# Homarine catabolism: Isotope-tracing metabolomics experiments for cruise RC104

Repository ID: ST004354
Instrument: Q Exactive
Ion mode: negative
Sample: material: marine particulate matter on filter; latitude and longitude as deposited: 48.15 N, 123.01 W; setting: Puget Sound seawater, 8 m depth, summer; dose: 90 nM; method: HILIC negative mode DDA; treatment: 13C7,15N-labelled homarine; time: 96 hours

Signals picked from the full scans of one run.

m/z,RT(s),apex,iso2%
99.924,638,1.4e4,-
107.035,639,9.9e4,-
173.081,639,3.6e4,-
145.051,639,3.3e4,-
247.047,639,3.2e4,-
249.055,639,3.1e4,-
110.035,639,3.0e4,-
118.040,639,2.5e4,-
133.051,639,2.2e4,-
107.024,639,2.1e4,-
114.018,639,2.0e4,-
316.088,639,1.8e4,-
198.934,639,1.8e4,-
194.803,639,1.6e4,-
147.066,639,1.5e4,-
137.034,639,1.4e4,-
355.984,640,4.1e4,-
181.071,640,3.4e4,-
169.008,640,3.1e4,-
513.995,640,2.2e4,-
155.015,640,2.0e4,-
384.482,640,1.6e4,-
96.962,641,7.7e4,-
185.021,641,1.4e4,-
226.004,642,2.3e4,-
357.981,642,2.1e4,-
382.485,642,1.6e4,-
231.952,642,1.5e4,-
247.040,643,3.1e4,-
129.939,643,1.6e4,-
130.878,643,1.4e4,-
118.000,644,9.0e4,-
328.484,644,5.7e4,-
178.949,644,4.1e4,-
80.974,644,3.7e4,-
95.984,644,3.6e4,-
180.946,644,3.4e4,-
96.986,644,3.0e4,-
458.995,644,2.7e4,-
463.987,644,2.6e4,-
168.016,644,2.5e4,-
489.491,644,2.2e4,-
491.487,644,2.0e4,-
624.994,644,2.0e4,-
97.964,644,1.8e4,-
70.949,644,1.6e4,-
332.478,644,1.5e4,-
250.048,646,1.0e5,-
301.982,646,9.7e4,-
246.982,646,6.1e4,-
131.034,646,4.8e4,-
176.952,646,4.4e4,-
299.985,646,4.1e4,-
358.980,646,3.9e4,-
169.006,646,3.3e4,-
838.005,646,2.9e4,-
130.995,646,2.6e4,-
352.988,646,2.3e4,-
119.997,646,2.3e4,-
490.488,646,2.0e4,-
228.069,646,1.5e4,-
118.021,646,1.3e4,-
127.942,647,1.1e5,-
329.482,647,7.8e4,-
303.979,647,7.4e4,-
110.916,647,6.0e4,-
466.983,647,5.6e4,-
354.985,647,5.0e4,-
224.007,647,4.7e4,-
407.989,647,4.0e4,-
411.983,647,3.8e4,-
570.991,647,2.3e4,-
622.997,647,2.1e4,-
569.993,647,2.0e4,-
462.989,648,1.0e5,-
199.969,648,5.3e4,-
146.966,648,4.4e4,-
331.480,648,4.0e4,-
171.003,648,3.5e4,-
623.995,648,3.4e4,-
517.989,648,3.0e4,-
519.986,648,2.2e4,-
200.931,648,2.1e4,-
302.981,648,1.9e4,-
491.020,648,1.7e4,-
153.977,648,1.6e4,-
91.965,649,1.1e5,-
248.979,649,1.0e5,-
460.992,649,9.0e4,-
464.986,649,7.8e4,-
409.985,649,5.5e4,-
330.481,649,5.4e4,-
356.982,649,5.2e4,-
515.992,649,4.3e4,-
836.009,649,2.9e4,-
597.493,649,2.6e4,-
596.495,649,2.4e4,-
252.973,649,2.4e4,-
187.060,649,2.3e4,-
168.009,649,2.0e4,-
